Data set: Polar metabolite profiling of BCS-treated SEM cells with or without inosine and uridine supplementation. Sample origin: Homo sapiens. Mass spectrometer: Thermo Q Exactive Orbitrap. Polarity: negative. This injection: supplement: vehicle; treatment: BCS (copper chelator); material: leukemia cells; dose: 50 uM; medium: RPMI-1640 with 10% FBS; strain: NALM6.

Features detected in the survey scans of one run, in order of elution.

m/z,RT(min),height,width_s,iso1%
135.047,16.13,2.9e4,62,-
174.948,16.13,2.4e4,17,-
77.970,16.13,2.4e4,15,-
151.041,16.13,2.3e4,16,-
166.052,16.13,2.3e4,87,-
152.997,16.13,2.3e4,41,-
326.052,16.15,4.1e4,23,-
137.045,16.15,2.6e4,17,-
289.029,16.15,2.6e4,38,-
533.059,16.17,5.7e4,18,-
314.006,16.17,3.7e4,165,-
167.019,16.17,2.3e4,22,-
269.131,16.17,2.3e4,48,-
261.061,16.17,2.2e4,38,-
80.965,16.19,5.8e5,13,-
393.999,16.19,3.1e4,17,-
228.000,16.19,3.0e4,13,-
108.023,16.19,2.3e4,22,-
157.027,16.19,2.3e4,13,-
129.021,16.21,1.3e6,29,-
89.024,16.21,5.2e5,10,-
265.148,16.21,6.0e4,45,-
135.946,16.21,3.1e4,107,-
118.024,16.21,2.2e4,18,-
188.021,16.21,2.1e4,19,-
396.970,16.23,1.2e5,10,-
188.987,16.23,2.9e4,31,-
224.057,16.23,2.4e4,22,-
368.056,16.23,2.4e4,45,-
341.109,16.23,2.3e4,81,-
322.997,16.23,2.3e4,10,-
243.180,16.23,2.2e4,24,-
139.053,16.25,2.6e4,22,-
83.025,16.25,2.6e4,13,-
126.906,16.25,2.3e4,34,-
235.954,16.25,2.1e4,13,-
366.988,16.25,2.1e4,22,-
89.024,16.27,5.1e5,21,-
128.012,16.27,5.2e4,33,-
175.034,16.27,4.3e4,49,-
235.122,16.27,2.8e4,12,-
332.897,16.27,2.2e4,18,-
168.837,16.29,4.5e4,52,-
389.986,16.29,3.5e4,62,-
408.899,16.29,3.1e4,62,-
176.943,16.29,2.2e4,13,-
131.073,16.29,2.0e4,7,-
185.156,16.33,2.3e4,24,-
334.003,16.35,3.6e4,16,-
200.003,16.35,2.5e4,21,-
492.864,16.35,2.5e4,38,-
692.016,16.35,2.4e4,24,-
174.938,16.35,2.3e4,24,-
293.997,16.35,2.3e4,10,-
369.988,16.37,1.1e5,18,-
484.880,16.37,2.9e4,67,-
527.957,16.37,2.4e4,10,-
213.187,16.37,2.0e4,11,-
127.053,16.39,2.6e4,35,-
218.945,16.39,2.6e4,34,-
333.019,16.39,2.4e4,16,-
80.965,16.41,5.8e5,8,-
134.962,16.41,4.5e4,131,-
139.009,16.41,2.1e4,45,-
240.871,16.41,2.0e4,25,-
406.903,16.43,1.7e5,107,22
499.149,16.45,4.2e4,86,-
196.980,16.45,4.1e4,51,-
430.864,16.45,3.3e4,75,-
258.008,16.45,3.0e4,30,-
217.977,16.45,2.7e4,56,-
127.042,16.45,2.2e4,15,-
425.971,16.47,3.5e5,21,-
283.962,16.47,6.4e4,56,-
143.036,16.47,2.7e4,55,-
157.027,16.47,2.3e4,15,-
520.939,16.47,2.3e4,12,-
260.918,16.47,2.2e4,18,-
273.942,16.47,2.2e4,57,-
228.000,16.47,2.1e4,11,-
222.916,16.47,2.0e4,19,-
401.960,16.49,5.5e5,19,17
158.977,16.51,1.8e5,19,-
83.025,16.51,3.6e4,28,-
297.883,16.51,2.3e4,10,-
260.929,16.51,2.2e4,25,-
184.026,16.51,2.2e4,12,-
216.052,16.51,2.0e4,21,-
426.974,16.53,5.0e4,24,-
126.906,16.53,2.1e4,21,-
124.005,16.55,3.6e4,67,-
108.023,16.55,2.4e4,21,-
210.932,16.58,8.1e4,82,-
94.993,16.60,2.1e5,129,-
392.863,16.60,4.7e4,68,-
380.863,16.60,3.0e4,18,-
335.902,16.60,2.7e4,19,-
388.892,16.60,2.3e4,34,-
394.755,16.60,2.0e4,39,-
399.021,16.62,3.9e4,19,-
398.966,16.62,2.6e4,7,-
129.021,16.64,1.2e6,34,-
80.965,16.64,6.1e5,16,-
175.018,16.64,3.6e4,47,-
198.987,16.64,2.5e4,28,-
174.985,16.64,2.4e4,10,-
189.041,16.64,2.1e4,22,-
123.030,16.64,2.1e4,28,-
128.037,16.66,1.0e6,36,-
208.935,16.66,1.8e5,93,-
394.987,16.66,4.7e4,17,-
111.030,16.66,2.6e4,67,-
112.014,16.66,2.5e4,50,-
360.888,16.66,2.3e4,13,-
284.462,16.66,2.2e4,16,-
310.902,16.68,5.7e4,79,-
222.983,16.68,3.4e4,121,-
357.010,16.68,2.9e4,23,-
102.020,16.68,2.5e4,27,-
216.993,16.68,2.4e4,11,-
152.997,16.68,2.3e4,8,-
242.961,16.68,2.1e4,12,-
292.891,16.70,5.9e4,95,-
312.894,16.70,3.8e4,103,-
274.880,16.70,2.4e4,27,-
269.212,16.70,2.4e4,17,-
153.993,16.70,2.3e4,15,-
297.917,16.70,2.2e4,11,-
127.078,16.72,2.8e4,45,-
181.993,16.72,2.7e4,18,-
166.045,16.72,2.2e4,26,-
329.925,16.74,3.2e4,61,-
151.041,16.74,2.7e4,36,-
467.141,16.74,2.5e4,18,-
104.036,16.74,2.3e4,38,-
527.957,16.74,2.3e4,22,-
90.028,16.74,2.1e4,16,-
234.933,16.76,2.2e4,15,-
286.987,16.78,2.3e4,7,-
209.935,16.78,2.2e4,45,-
151.995,16.78,2.2e4,39,-
80.965,16.80,5.6e5,22,-
333.019,16.80,2.3e4,10,-
328.925,16.82,1.6e5,119,-
235.954,16.82,3.8e4,49,-
332.897,16.82,2.7e4,57,-
145.985,16.82,2.4e4,10,-
118.024,16.82,2.2e4,28,-
178.052,16.82,2.1e4,29,-
112.990,16.84,1.5e5,21,-
286.912,16.84,8.8e4,70,-
288.909,16.84,4.4e4,76,-
330.922,16.84,2.2e4,17,-
436.828,16.84,2.1e4,19,-
154.089,16.88,2.4e4,7,-
417.031,16.90,3.0e4,18,-
187.026,16.90,2.6e4,45,-
200.003,16.92,2.3e4,28,-
129.021,16.94,1.1e6,23,-
174.963,16.94,3.3e4,67,-
426.991,16.94,2.3e4,23,-
128.009,16.94,2.1e4,32,-
216.052,16.94,2.1e4,10,-
166.024,16.98,2.3e4,17,-
132.032,16.98,2.1e4,9,-
242.905,17.04,2.1e4,33,-
125.902,17.06,2.0e4,9,-
277.056,17.08,2.2e4,32,-
94.984,17.10,2.4e4,11,-
224.057,17.14,2.6e4,22,-
234.933,17.14,2.3e4,20,-
261.062,17.14,2.3e4,34,-
97.029,17.14,2.0e4,21,-
381.970,17.20,2.1e4,11,-
124.005,17.22,2.1e4,15,-
128.037,17.24,8.9e5,12,-
394.944,17.24,2.5e4,16,-
322.004,17.26,2.0e4,18,-
196.980,17.29,2.2e4,21,-
100.986,17.35,3.3e5,39,-
94.993,17.35,2.3e5,38,-
163.016,17.37,2.1e4,17,-
112.990,17.41,1.5e5,23,-
89.024,17.47,4.7e5,20,-
